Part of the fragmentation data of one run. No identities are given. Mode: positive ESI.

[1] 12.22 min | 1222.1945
1222.201	999
312.118	55

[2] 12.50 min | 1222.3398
1222.343	999
441.163	53

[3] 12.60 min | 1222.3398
1222.343	999
441.162	61

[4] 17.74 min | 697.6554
360.324	175
184.073	999
124.999	32
86.096	37

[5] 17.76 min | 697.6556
360.323	305
184.073	999
86.096	44

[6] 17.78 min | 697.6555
360.323	252
184.073	999
124.999	37
86.096	43

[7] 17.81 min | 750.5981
748.616	36
413.266	999
301.141	130
184.073	260

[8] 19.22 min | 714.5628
703.574	102
666.480	46
184.073	999
86.096	40

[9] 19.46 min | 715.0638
703.575	147
184.073	999
86.096	46

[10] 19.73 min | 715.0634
703.574	139
184.073	999
86.095	45

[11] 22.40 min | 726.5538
726.558	186
685.434	999
542.490	151
146.981	215
95.085	28
86.096	91

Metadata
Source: Mus musculus
Acquired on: impact II
Preparation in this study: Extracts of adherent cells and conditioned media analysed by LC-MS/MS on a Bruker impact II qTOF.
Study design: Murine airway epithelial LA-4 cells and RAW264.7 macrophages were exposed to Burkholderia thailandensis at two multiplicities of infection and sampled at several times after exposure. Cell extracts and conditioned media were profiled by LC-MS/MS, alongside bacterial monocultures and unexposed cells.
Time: 24 h post exposure
Strain: LA-4
Treatment: unexposed control
Material: cells
Project: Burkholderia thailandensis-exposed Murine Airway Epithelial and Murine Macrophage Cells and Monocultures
